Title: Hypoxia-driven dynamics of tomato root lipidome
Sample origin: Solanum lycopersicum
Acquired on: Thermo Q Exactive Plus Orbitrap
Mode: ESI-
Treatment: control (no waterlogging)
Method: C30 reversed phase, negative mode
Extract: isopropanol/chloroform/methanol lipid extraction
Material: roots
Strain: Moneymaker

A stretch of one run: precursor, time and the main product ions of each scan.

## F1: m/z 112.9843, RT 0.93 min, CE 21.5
68.9943 100
84.9892 6
112.9844 9

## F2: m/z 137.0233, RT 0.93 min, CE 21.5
93.0331 97
137.0233 100

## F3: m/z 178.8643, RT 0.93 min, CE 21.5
134.8740 100
146.0475 4

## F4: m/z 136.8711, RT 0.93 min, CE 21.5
93.0331 100
136.8710 13

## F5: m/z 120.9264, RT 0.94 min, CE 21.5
61.9869 100
92.9585 17

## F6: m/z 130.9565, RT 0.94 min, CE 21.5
57.0331 17
59.0124 20
59.0486 8
85.0644 47
87.0437 62
98.0246 8
99.9244 30
100.9323 32
102.9874 18
113.0594 11
113.9248 97
115.9193 100

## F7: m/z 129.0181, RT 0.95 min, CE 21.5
57.0329 100
60.9404 35
61.9868 39
67.0173 69
85.0279 99
104.8760 33
110.0314 33

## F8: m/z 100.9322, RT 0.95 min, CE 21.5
71.0798 2
71.0839 3
100.9321 100

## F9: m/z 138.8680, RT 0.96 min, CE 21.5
96.9586 100
138.8687 24

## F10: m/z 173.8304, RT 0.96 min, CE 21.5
57.0331 5
59.0123 1
61.9867 1
69.0329 1
73.0279 1
85.0277 1
87.0072 1
99.9243 3
100.0104 1
100.9320 1
111.0802 3
112.0839 1
113.0595 1
115.0390 1
115.9195 2
116.9272 4
129.0909 1
129.8779 10
129.9349 1
130.0648 1
130.8765 1
144.0011 1
146.0364 1
146.9600 9
155.0709 1
173.8303 100

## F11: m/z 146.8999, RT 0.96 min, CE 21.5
71.0112 7
89.0229 9
102.9097 100
103.9107 5

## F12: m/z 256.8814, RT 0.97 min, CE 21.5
100.9127 16
104.9525 11
112.9843 7
144.9029 100
188.8931 49

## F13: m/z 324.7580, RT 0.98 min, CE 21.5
100.9130 5
104.9525 6
134.8737 9
136.8710 10
144.9028 42
145.0284 100
154.9319 14
162.0247 76
163.0312 44
168.8352 14
170.8324 31
172.8298 5
178.8642 18
180.8612 25
187.0391 9
188.8932 30
198.9222 24
205.0498 4
253.0806 24
265.0715 7
289.1805 4
307.1917 5

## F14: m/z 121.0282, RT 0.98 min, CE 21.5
121.0282 100
121.0719 1

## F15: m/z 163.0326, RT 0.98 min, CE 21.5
57.9744 1
94.9237 1
119.0489 1
131.0600 1
163.0325 100

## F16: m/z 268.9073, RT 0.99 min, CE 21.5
112.9385 11
156.9286 22
200.9186 6
225.1493 100
251.1288 7

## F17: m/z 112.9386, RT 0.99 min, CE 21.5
68.9943 100
69.9699 5

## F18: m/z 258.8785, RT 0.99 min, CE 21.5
102.9097 15
112.9844 5
146.8999 100
163.0325 98
174.9552 6
190.8901 47
213.9633 5

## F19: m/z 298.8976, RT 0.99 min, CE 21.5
163.0325 36
260.9237 33
262.9206 100
298.8975 19

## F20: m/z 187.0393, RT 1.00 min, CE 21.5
87.0073 11
102.9554 9
125.0959 52
129.0545 9
142.8640 41
143.0491 65
143.1064 7
169.0860 8
187.0397 100

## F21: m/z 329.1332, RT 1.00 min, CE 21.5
163.0325 100
329.1322 4

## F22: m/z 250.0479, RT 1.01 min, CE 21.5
57.9742 5
162.0246 5
163.0326 1
165.9782 2
174.1029 1
179.9938 1
204.1235 1
207.0051 2
222.0042 1
250.0477 100

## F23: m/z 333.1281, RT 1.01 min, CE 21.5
147.0553 6
162.0243 2
163.0325 31
271.1452 1
287.0584 1
287.1223 1
305.1329 10
333.1285 100

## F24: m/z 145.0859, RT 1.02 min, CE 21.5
83.0488 6
99.0801 66
100.9128 92
100.9321 23
101.0593 9
115.9193 54
116.9193 5
117.0349 6
145.0858 100

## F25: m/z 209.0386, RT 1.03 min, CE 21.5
149.0234 8
163.0197 11
178.0198 10
179.0276 100
209.0384 81

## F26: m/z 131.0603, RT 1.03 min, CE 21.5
59.0124 1
85.0644 8
87.0436 1
99.9244 1
100.9321 2
113.9248 3
115.9194 6
131.0603 100

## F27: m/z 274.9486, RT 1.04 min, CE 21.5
163.0325 6
195.0050 5
230.9579 100

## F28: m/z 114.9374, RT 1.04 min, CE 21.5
68.9942 9
69.9536 11
69.9579 6
70.9473 4
71.0123 4
71.0488 21
97.9299 7
99.0439 4
99.9243 100

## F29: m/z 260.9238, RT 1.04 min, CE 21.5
69.9402 1
69.9446 1
112.9841 1
125.0958 1
145.0301 1
146.9223 1
147.0552 1
148.8982 2
155.0145 1
162.0246 1
163.0325 9
165.0283 2
187.0966 4
189.0485 5
192.8883 1
203.0645 1
215.0901 1
216.9189 1
217.0448 1
217.1236 1
219.0595 5
232.9133 1
233.0732 1
233.1115 1
260.9237 100

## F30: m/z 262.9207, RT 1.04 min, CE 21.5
99.9243 5
163.0325 34
219.0957 84
244.9480 5
262.9194 100

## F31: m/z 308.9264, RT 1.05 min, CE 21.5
87.0073 9
99.0073 6
163.0325 13
165.9779 8
171.1017 18
185.1174 9
195.1021 4
209.1179 10
209.1535 5
229.0515 5
251.1651 9
262.9207 100
265.0431 16
265.1804 8
291.1966 46

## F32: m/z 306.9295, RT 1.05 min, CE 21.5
97.0642 5
121.0647 9
163.0325 51
164.0360 13
165.0282 19
185.1175 11
209.1181 5
211.1336 5
235.1337 19
260.9237 100
261.9408 9
289.1802 15

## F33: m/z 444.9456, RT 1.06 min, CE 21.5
112.9842 4
118.9928 1
163.0325 25
164.0363 1
165.9780 7
270.9522 1
272.9497 2
306.2159 4
357.1660 1
380.2524 2
399.0366 3
444.9456 100

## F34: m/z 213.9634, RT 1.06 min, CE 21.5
134.0057 4
150.0010 2
186.1125 1
213.9633 100

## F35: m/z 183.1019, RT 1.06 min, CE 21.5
138.8687 8
139.1116 100
183.1019 30

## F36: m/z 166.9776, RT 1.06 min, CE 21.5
57.9746 1
135.0093 1
166.9811 100

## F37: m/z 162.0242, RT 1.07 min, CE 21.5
57.9714 1
57.9746 8
71.0448 3
88.0071 1
89.0035 1
100.9546 1
102.9308 2
103.9365 1
115.0197 1
116.0230 2
116.9193 2
116.9271 1
117.9179 4
117.9274 15
118.0288 1
118.9247 5
118.9911 1
119.0491 2
131.0601 8
143.9237 8
148.0091 1
152.9573 1
162.0249 100

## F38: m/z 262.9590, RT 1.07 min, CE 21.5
99.9242 7
163.0325 31
219.0957 92
244.9480 7
262.9586 100

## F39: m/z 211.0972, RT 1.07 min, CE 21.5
92.0491 7
167.1068 100
181.0227 7
211.0969 40

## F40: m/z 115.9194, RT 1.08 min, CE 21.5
70.3959 2
99.9244 11
115.9194 100

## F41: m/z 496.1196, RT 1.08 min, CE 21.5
163.0325 14
165.9780 100

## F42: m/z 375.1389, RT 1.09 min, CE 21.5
162.0241 5
163.0325 100
202.9570 9
203.9647 5
220.9678 5
221.0814 6
235.9550 7
329.1336 4
347.0151 17
357.0135 5
359.0120 7

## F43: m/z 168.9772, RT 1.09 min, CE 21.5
125.0959 26
168.9772 100

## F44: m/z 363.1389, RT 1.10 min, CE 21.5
87.0073 13
163.0325 50
165.0281 5
275.1225 100
345.1288 5
363.1377 15

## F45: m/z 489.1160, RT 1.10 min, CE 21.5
100.9322 23
112.9844 8
115.9194 43
158.9745 100
163.0326 41
165.9781 5

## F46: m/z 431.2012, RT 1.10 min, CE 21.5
163.0325 100
165.9780 13
387.1504 6
431.2004 13

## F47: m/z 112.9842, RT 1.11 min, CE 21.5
68.9943 100
112.9842 10

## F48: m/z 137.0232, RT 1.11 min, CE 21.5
70.0500 5
93.0331 100
108.0204 5
137.0233 100

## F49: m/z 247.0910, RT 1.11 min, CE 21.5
147.0553 14
162.0247 18
163.0325 82
185.1075 4
219.0957 42
247.0910 100

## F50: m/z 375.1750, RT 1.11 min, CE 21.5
162.0243 2
163.0325 38
202.9568 3
220.9678 2
235.9547 2
347.0152 5
359.0119 2
375.1749 100

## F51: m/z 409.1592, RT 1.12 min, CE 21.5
163.0325 100
409.1591 24
